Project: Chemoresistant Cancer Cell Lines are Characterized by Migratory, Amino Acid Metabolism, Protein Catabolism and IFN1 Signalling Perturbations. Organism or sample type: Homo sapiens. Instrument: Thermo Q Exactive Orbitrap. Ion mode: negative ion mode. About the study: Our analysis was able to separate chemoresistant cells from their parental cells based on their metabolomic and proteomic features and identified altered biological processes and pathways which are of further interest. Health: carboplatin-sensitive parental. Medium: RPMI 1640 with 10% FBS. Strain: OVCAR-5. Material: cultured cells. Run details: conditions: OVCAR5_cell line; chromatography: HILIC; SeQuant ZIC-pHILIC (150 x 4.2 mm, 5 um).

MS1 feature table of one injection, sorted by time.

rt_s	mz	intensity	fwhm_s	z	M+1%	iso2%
944	750.2610	8.1e5	12	-	-	-
944	845.7267	7.0e5	18	-	-	-
944	403.6614	5.5e5	11	-	-	-
944	116.0714	4.6e5	11	-	-	-
945	705.7957	2.3e6	34	-	-	-
945	493.8678	1.9e6	31	-	-	-
945	855.7235	1.6e6	29	-	-	-
945	409.8856	1.6e6	36	-	-	-
945	725.8048	1.4e6	20	-	-	-
945	820.7786	1.3e6	27	-	-	-
945	893.7690	1.1e6	29	-	-	-
945	695.4630	1.1e6	17	-	-	-
945	919.6975	9.5e5	6	-	-	-
945	168.9727	9.2e5	43	-	-	-
945	323.9044	9.1e5	10	-	-	-
945	966.7607	9.1e5	25	-	-	-
945	917.7220	7.9e5	23	-	-	-
945	103.4125	6.8e5	30	-	-	-
946	897.7038	2.3e6	33	-	-	-
946	864.7287	1.5e6	32	-	-	-
946	842.7595	1.4e6	23	-	-	-
946	311.9298	1.2e6	23	-	-	-
946	486.8539	1.1e6	32	-	-	-
946	1037.6574	7.7e5	6	-	-	-
946	158.8509	7.6e5	17	-	-	-
946	739.4277	7.5e5	14	-	-	-
946	600.3337	6.0e5	14	-	-	-
947	271.9372	2.4e6	33	-	-	-
947	432.3692	1.5e6	33	-	-	-
947	813.7323	1.2e6	19	-	-	-
947	756.8047	1.2e6	30	-	-	-
947	337.3962	1.1e6	17	-	-	-
947	745.8136	1.1e6	20	-	-	-
947	123.9707	8.0e5	44	-	-	-
947	644.2979	6.1e5	5	-	-	-
947	379.3866	5.4e5	15	-	-	-
947	249.7812	5.3e5	8	-	-	-
947	390.3778	1.9e6	27	-	-	-
947	538.3330	1.1e6	15	-	-	-
947	463.8705	1.0e6	37	-	-	-
